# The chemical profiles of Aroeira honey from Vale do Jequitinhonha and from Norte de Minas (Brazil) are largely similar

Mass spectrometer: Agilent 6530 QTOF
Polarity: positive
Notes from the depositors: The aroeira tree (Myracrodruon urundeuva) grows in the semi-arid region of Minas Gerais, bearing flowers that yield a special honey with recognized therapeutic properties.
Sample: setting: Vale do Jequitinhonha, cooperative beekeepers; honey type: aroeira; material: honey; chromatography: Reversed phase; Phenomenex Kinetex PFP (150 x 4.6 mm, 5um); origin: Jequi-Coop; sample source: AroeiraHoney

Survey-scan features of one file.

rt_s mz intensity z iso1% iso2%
595 152.903 1.1e3 - - -
595 167.035 9.8e2 - - -
595 134.939 9.0e2 - - -
595 153.091 8.7e2 - - -
595 131.086 2.4e3 - - -
595 128.952 2.1e3 - - -
595 348.108 1.8e3 - - -
595 149.061 1.7e3 - - -
595 136.111 1.4e3 - - -
595 308.112 1.2e3 - - -
595 251.090 1.1e3 - - -
595 145.101 1.0e3 - - -
595 164.931 9.2e2 - - -
596 149.096 2.3e3 - - -
596 126.965 1.2e3 - - -
596 172.040 1.1e3 - - -
596 307.111 1.1e3 - - -
596 126.949 1.1e3 - - -
596 120.954 1.0e3 - - -
596 297.095 9.8e2 - - -
596 110.068 9.7e2 - - -
596 191.109 9.6e2 - - -
596 111.045 9.5e2 - - -
596 234.152 8.7e2 - - -
596 349.100 3.0e3 - - -
596 153.054 1.2e3 - - -
596 105.039 1.1e3 - - -
596 465.192 9.9e2 - - -
597 304.177 2.7e3 - - -
597 337.091 2.3e3 - - -
597 125.096 1.5e3 - - -
597 315.158 1.1e3 - - -
597 116.070 1.1e3 - - -
597 289.124 1.1e3 - - -
597 367.064 9.6e2 - - -
597 142.123 1.8e3 - - -
597 201.123 1.5e3 - - -
597 352.213 1.5e3 - - -
597 153.140 8.9e2 - - -
598 360.109 2.0e3 - - -
598 215.126 2.0e3 - - -
598 161.060 1.2e3 - - -
598 122.060 1.1e3 - - -
598 391.159 1.4e3 - - -
598 105.035 1.1e3 - - -
598 170.117 9.0e2 - - -
598 158.995 8.7e2 - - -
599 159.068 2.2e3 - - -
599 109.072 1.4e3 - - -
599 163.040 8.8e2 - - -
599 160.076 1.6e3 - - -
599 123.079 1.1e3 - - -
599 216.125 1.0e3 - - -
599 122.053 9.5e2 - - -
599 293.128 8.7e2 - - -
600 309.125 2.2e3 - - -
600 384.157 2.1e3 - - -
600 158.097 9.9e2 - - -
600 310.127 9.6e2 - - -
600 151.075 8.9e2 - - -
600 109.102 2.3e3 - - -
600 112.956 1.7e3 - - -
600 446.797 9.4e2 - - -
601 330.133 1.3e3 - - -
601 194.117 1.0e3 - - -
601 134.943 9.4e2 - - -
601 233.138 9.3e2 - - -
601 289.163 1.3e3 - - -
601 201.124 1.2e3 - - -
602 329.170 1.6e3 - - -
602 371.122 1.2e3 - - -
602 186.150 1.2e3 - - -
602 121.098 9.9e2 - - -
602 144.102 9.6e2 - - -
602 383.155 8.8e2 - - -
602 393.106 2.0e3 - - -
602 109.075 1.5e3 - - -
602 261.125 1.3e3 - - -
603 262.111 1.0e3 - - -
603 111.088 9.8e2 - - -
603 333.154 1.7e3 - - -
603 335.099 1.5e3 - - -
603 373.040 1.4e3 - - -
603 499.143 1.2e3 - - -
604 155.034 1.6e3 - - -
604 261.129 1.4e3 - - -
604 127.038 1.1e3 - - -
604 162.112 9.6e2 - - -
604 289.123 9.5e2 - - -
604 363.199 2.6e3 - - -
604 209.116 2.5e3 - - -
604 367.069 1.5e3 - - -
604 146.060 1.5e3 - - -
604 138.104 9.4e2 - - -
605 179.071 2.8e3 - - -
605 114.091 1.5e3 - - -
605 255.111 1.4e3 - - -
605 315.156 1.2e3 - - -
605 122.066 9.5e2 - - -
605 279.161 8.9e2 - - -
605 367.130 2.3e3 - - -
605 423.086 2.2e3 - - -
605 162.090 1.7e3 - - -
605 121.101 1.1e3 - - -
605 413.062 1.0e3 - - -
605 273.098 1.0e3 - - -
605 151.024 9.7e2 - - -
606 133.064 1.9e3 - - -
606 136.076 1.9e3 - - -
606 231.078 1.7e3 - - -
606 176.070 1.4e3 - - -
606 377.085 1.0e3 - - -
606 383.099 3.3e3 1 27 -
606 150.092 2.5e3 - - -
606 132.045 2.1e3 - - -
606 160.075 1.6e3 - - -
606 377.176 1.3e3 - - -
606 107.049 1.1e3 - - -
606 194.118 9.9e2 - - -
606 120.907 9.8e2 - - -
607 206.082 2.6e3 - - -
607 348.109 1.6e3 - - -
607 307.149 1.1e3 - - -
607 300.124 3.0e3 - - -
607 148.076 2.8e3 - - -
607 103.055 1.5e3 - - -
607 265.023 1.3e3 - - -
607 363.115 1.2e3 - - -
608 476.307 2.0e3 1 29 -
608 459.281 1.8e3 - - -
608 238.044 1.5e3 - - -
608 188.038 1.2e3 - - -
608 126.968 1.2e3 - - -
608 393.210 9.3e2 - - -
608 262.108 1.5e3 - - -
608 109.028 8.7e2 - - -
609 333.186 2.4e3 - - -
609 315.156 1.5e3 - - -
609 234.150 1.1e3 - - -
609 132.101 1.1e3 - - -
609 133.102 9.2e2 - - -
610 215.127 1.1e3 - - -
610 126.949 9.4e2 - - -
611 455.182 3.4e3 1 34 -
611 144.103 1.1e3 - - -
611 305.157 1.1e3 - - -
611 200.108 9.6e2 - - -
611 307.108 9.1e2 - - -
611 134.061 1.3e3 - - -
611 355.168 1.1e3 - - -
611 167.064 1.1e3 - - -
612 227.111 2.6e3 - - -
612 201.120 1.1e3 - - -
612 414.165 9.5e2 - - -
612 179.067 9.3e2 - - -
612 311.136 1.1e3 - - -
612 134.100 9.4e2 - - -
612 122.132 8.7e2 - - -
613 495.245 1.6e3 - - -
613 209.154 1.3e3 - - -
613 446.801 8.9e2 - - -
613 361.116 8.7e2 - - -
613 161.059 1.3e3 - - -
613 297.239 1.3e3 - - -
613 249.147 1.2e3 - - -
613 255.270 9.2e2 - - -
614 100.933 2.0e3 - - -
614 341.135 1.6e3 - - -
614 259.152 1.2e3 - - -
614 241.101 1.1e3 - - -
614 217.106 1.5e3 - - -
614 279.160 1.5e3 - - -
614 181.088 1.2e3 - - -
614 449.792 1.2e3 - - -
615 420.155 3.5e3 - - -
615 261.127 1.7e3 - - -
615 353.151 1.6e3 - - -
615 146.060 1.6e3 - - -
615 212.138 1.4e3 - - -
615 137.059 1.1e3 - - -
615 179.068 1.0e3 - - -
616 140.953 9.8e2 - - -
616 299.108 9.5e2 - - -
616 110.069 9.4e2 - - -
616 159.067 2.0e3 - - -
616 348.111 1.7e3 - - -
616 207.100 9.9e2 - - -
616 116.933 9.8e2 - - -
617 273.100 1.0e3 - - -
617 204.890 1.0e3 - - -
617 316.150 8.9e2 - - -
617 509.223 8.9e2 - - -
617 119.086 2.0e3 - - -
617 165.127 1.7e3 - - -
617 323.140 1.3e3 - - -
617 309.119 1.1e3 - - -
617 163.113 1.1e3 - - -
617 306.113 9.1e2 - - -
618 248.133 2.0e3 - - -
618 416.248 1.9e3 - - -
